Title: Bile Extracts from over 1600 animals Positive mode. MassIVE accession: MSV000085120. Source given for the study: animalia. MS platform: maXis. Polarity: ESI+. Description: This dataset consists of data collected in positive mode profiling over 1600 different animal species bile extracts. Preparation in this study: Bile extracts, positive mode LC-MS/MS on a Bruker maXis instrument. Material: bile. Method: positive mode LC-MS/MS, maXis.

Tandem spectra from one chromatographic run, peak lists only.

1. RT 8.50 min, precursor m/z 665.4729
over 40% | 381.2032 383.2167 663.4547 665.4710
10 to 40% | 359.2156 363.1760 382.2124 384.2283 385.2328 413.2585

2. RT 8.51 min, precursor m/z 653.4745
over 40% | 249.1443 349.2328 653.4738
10 to 40% | 317.2071 327.2311 347.2251 350.2325 373.2328 375.2107 651.4526

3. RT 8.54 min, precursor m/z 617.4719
over 40% | 335.2163 617.4727
10 to 40% | 195.0974 615.4570
up to 10% | 221.1143 235.1295 317.2058 336.2206 359.2139 614.5696

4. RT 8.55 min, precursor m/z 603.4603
over 40% | 249.1467 349.2328
10 to 40% | 195.1016 199.1120 335.2111 350.2383 600.4913 601.4568 601.5018
up to 10% | 133.1020

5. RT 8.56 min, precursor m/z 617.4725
over 40% | 617.4729
10 to 40% | 335.2182 615.4599
up to 10% | 195.0992 221.1096 317.2060 336.2148 359.2180 614.5662 615.5721

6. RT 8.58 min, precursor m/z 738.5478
over 40% | 738.5516
up to 10% | 264.2691 554.4910 558.4327 558.4909 604.5331 682.4780 735.4803 735.5356 736.5051

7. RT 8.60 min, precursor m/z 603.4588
over 40% | 195.1004 349.2310 603.4551
10 to 40% | 196.1040 350.2330 582.4551 600.4566 600.4922 601.4532 601.6139

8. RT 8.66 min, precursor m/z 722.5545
over 40% | 722.5541
10 to 40% | 184.0733
up to 10% | 185.0780 540.4756 540.5199 719.4821

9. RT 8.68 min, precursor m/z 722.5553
over 40% | 184.0736 722.5520
up to 10% | 185.0751 539.5209 540.4739 542.4919 664.4662 666.4794

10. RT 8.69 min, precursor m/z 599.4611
over 40% | 317.2085 319.2210 597.4502 597.5643 599.4656
10 to 40% | 299.1916 321.2449 530.4606 596.5574 597.3888

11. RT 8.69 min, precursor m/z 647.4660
over 40% | 647.4688
10 to 40% | 319.2253 343.2238 365.2101 367.2243 644.4730 645.4880 645.5866
up to 10% | 301.2142 321.2366

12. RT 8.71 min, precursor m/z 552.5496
over 40% | 552.5477
up to 10% | 264.2494 265.2617 272.2361 300.2917 415.3127 549.3887 549.4376 550.4210 550.5280

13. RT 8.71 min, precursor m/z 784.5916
over 40% | 784.5931
10 to 40% | 184.0714
up to 10% | 146.9865 542.4941 666.4882 667.4879 722.5584 726.5629 781.6492 782.6323

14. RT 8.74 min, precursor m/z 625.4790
over 40% | 622.0342 625.4803
10 to 40% | 343.2303 347.2158 540.0125 623.0306 623.4540
up to 10% | 477.9977 541.0162 622.5532

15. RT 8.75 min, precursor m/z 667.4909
over 40% | 385.2293 665.4769 667.4932
10 to 40% | 365.2161 383.2159 384.2216 386.2321 387.2109 387.2534 664.5499

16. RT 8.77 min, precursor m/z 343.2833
over 40% | 184.0729 264.2704 341.3505
10 to 40% | 125.0019 185.0742 265.2670 283.2622 327.0479 327.0856 340.3499

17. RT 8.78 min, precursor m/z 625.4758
over 40% | 343.2208 622.0256 623.4615 625.4791
10 to 40% | 321.2341 341.2069 347.2178 540.0055 623.0338 623.5761

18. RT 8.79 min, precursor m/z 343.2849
over 40% | 184.0723 264.2704
10 to 40% | 125.0026 137.1046 185.0753 206.1890 265.2705 327.0834 341.3586
up to 10% | 135.0916

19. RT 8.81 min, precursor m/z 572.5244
over 40% | 264.2698 282.2761
10 to 40% | 265.2601 283.2821 300.2843 554.5203 570.5364 570.5726
up to 10% | 291.1856 572.5158

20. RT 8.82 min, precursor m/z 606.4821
over 40% | 606.4844
10 to 40% | 121.0686 603.4772 603.5674 604.4805 604.5361 604.5732
up to 10% | 105.0736 264.2654 349.2309

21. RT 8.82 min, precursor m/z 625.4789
over 40% | 341.2017 622.0304 623.4630 625.4840
10 to 40% | 323.1955 342.2081 343.2216 347.2229 540.0076 623.0260

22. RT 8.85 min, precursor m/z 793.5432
over 40% | 469.3668 542.4895 543.4944 666.4808 667.4774 725.5580
10 to 40% | 146.9829 349.0543 726.5613 791.6251

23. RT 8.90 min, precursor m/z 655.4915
over 40% | 373.2314 655.4907
10 to 40% | 271.1283 273.1435 327.2271 371.2119 374.2348 397.2361 653.4691
up to 10% | 372.2207

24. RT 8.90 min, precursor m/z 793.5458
over 40% | 542.4847 666.4813 667.4871 725.5557
10 to 40% | 146.9807 469.3635 543.4923 544.4905 666.3841 726.5580

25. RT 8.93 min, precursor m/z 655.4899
over 40% | 373.2316 655.4892
10 to 40% | 271.1279 273.1436 371.2184 374.2368 653.4732
up to 10% | 217.0816 341.2149 377.2523

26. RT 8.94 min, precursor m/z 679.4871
over 40% | 285.1470 397.2329 679.4885
10 to 40% | 245.1131 395.2168 398.2378 399.2480 677.4672 677.5097 677.5588

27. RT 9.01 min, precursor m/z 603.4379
over 40% | 321.2427 323.1935 532.4657 601.4789
10 to 40% | 319.2187 322.2381 323.2486 325.2115 349.2235 533.4737

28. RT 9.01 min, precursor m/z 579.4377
over 40% | 301.2118
10 to 40% | 208.2050 299.1958 300.1997 302.2114 321.2368 576.5651 577.4742 577.5374 579.4454

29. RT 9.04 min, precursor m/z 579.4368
over 40% | 299.1960 301.2088
10 to 40% | 300.1984 302.2151 321.2367 324.2283 327.2358 577.4080 577.4772 577.5450

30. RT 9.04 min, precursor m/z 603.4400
over 40% | 321.2402 323.1935 325.2095 601.4858
10 to 40% | 319.2170 321.1795 324.1972 349.2049 532.4664 533.4714
